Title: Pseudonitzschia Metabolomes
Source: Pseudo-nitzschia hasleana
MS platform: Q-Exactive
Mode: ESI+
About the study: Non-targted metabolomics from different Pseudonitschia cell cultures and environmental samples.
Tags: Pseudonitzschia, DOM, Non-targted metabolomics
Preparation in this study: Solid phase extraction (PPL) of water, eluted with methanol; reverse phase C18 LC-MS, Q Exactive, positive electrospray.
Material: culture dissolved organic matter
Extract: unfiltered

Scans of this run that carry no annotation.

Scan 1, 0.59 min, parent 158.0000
	78.997 0.05
	86.096 0.02
	97.008 0.40
	106.992 0.34
	125.003 1.00
	139.021 0.03
	139.924 0.03
	148.018 0.03
	149.012 0.02

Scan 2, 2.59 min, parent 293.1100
	85.028 0.02
	113.060 0.01
	127.075 0.01
	186.022 0.07
	218.048 0.06
	222.070 0.13
	247.145 0.08
	261.082 0.01
	262.088 0.14
	263.096 0.32
	275.063 0.01
	275.103 0.03
	275.139 0.09
	293.107 1.00

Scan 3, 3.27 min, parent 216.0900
	117.057 0.64
	118.041 0.10
	139.076 0.04
	169.076 0.09
	170.080 1.00
	170.963 0.07
	198.074 0.03
	198.958 0.06

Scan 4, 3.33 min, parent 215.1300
	169.076 1.00
	197.070 0.02

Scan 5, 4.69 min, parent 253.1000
	107.047 1.00
	113.060 0.03
	119.086 0.03
	121.101 0.04
	147.081 0.03
	149.096 0.03
	161.060 0.05
	161.096 0.03
	177.089 0.21
	179.107 0.03
	193.086 0.12
	195.100 0.09
	207.138 0.07
	235.133 0.07

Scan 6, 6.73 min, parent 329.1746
	81.070 0.06
	121.065 0.05
	149.060 0.10
	159.117 0.18
	177.055 0.07
	203.107 0.09
	227.107 0.06
	231.101 0.05
	243.101 0.07
	269.154 0.39
	273.112 0.31
	288.128 0.06
	311.165 0.12
	329.171 1.00

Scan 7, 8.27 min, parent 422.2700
	94.065 0.25
	110.060 0.21
	119.086 0.19
	136.076 0.16
	145.101 0.18
	165.091 0.30
	184.112 0.15
	196.112 0.17
	203.143 0.26
	214.123 0.22
	221.154 0.26
	298.179 0.15
	330.207 0.24
	422.271 1.00

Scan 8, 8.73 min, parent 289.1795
	95.049 0.30
	107.086 0.34
	109.065 0.33
	121.101 0.52
	135.081 0.48
	147.117 0.37
	149.096 0.32
	171.117 0.35
	173.096 0.43
	187.112 0.33
	211.148 0.35
	229.159 0.55
	271.169 0.26
	289.178 1.00

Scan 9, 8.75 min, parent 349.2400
	81.070 0.55
	93.070 0.59
	119.086 0.58
	125.060 0.81
	131.086 0.63
	157.101 0.64
	171.117 0.63
	271.169 0.85
	281.190 0.83
	299.199 0.70
	313.216 0.87
	331.190 1.00
	331.227 0.57
	349.237 0.91

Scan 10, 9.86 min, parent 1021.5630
	81.070 0.04
	83.086 0.03
	95.086 0.04
	97.101 0.02
	121.068 0.03
	121.101 0.03
	135.117 0.03
	139.016 0.27
	177.031 0.03
	201.035 0.03
	213.053 0.06
	311.258 1.00
	431.256 0.20
	511.286 0.25

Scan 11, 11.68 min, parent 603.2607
	111.007 0.05
	409.337 0.05
	485.234 0.10
	543.240 0.23
	603.262 1.00

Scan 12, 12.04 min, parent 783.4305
	198.965 0.02
	270.986 0.09
	273.180 0.05
	286.980 0.02
	288.996 0.03
	329.028 0.14
	555.222 0.52
	783.431 1.00

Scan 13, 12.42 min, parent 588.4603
	75.875 0.01
	144.873 0.01
	288.034 0.02
	346.235 0.11
	588.463 1.00

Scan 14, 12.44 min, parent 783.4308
	198.965 0.02
	228.975 0.01
	270.986 0.11
	273.180 0.06
	286.981 0.02
	288.996 0.03
	325.235 0.01
	329.028 0.15
	347.220 0.01
	453.281 0.02
	555.222 0.52
	557.418 0.13
	783.431 1.00

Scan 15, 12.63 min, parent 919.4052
	148.926 0.11
	270.986 0.04
	273.179 0.02
	284.816 0.02
	329.027 0.13
	345.022 0.08
	555.222 0.40
	635.867 0.02
	783.431 1.00

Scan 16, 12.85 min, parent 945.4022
	198.966 0.02
	270.986 0.12
	293.149 0.04
	329.027 0.17
	347.198 0.08
	404.440 0.02
	407.158 0.02
	428.677 0.02
	555.227 0.02
	575.191 0.32
	629.240 0.16
	749.100 0.02
	809.447 0.11
	877.417 1.00

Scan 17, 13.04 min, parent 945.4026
	270.986 0.12
	288.997 0.03
	293.148 0.04
	329.029 0.18
	347.196 0.06
	575.191 0.33
	629.239 0.17
	809.453 0.03
	877.416 1.00
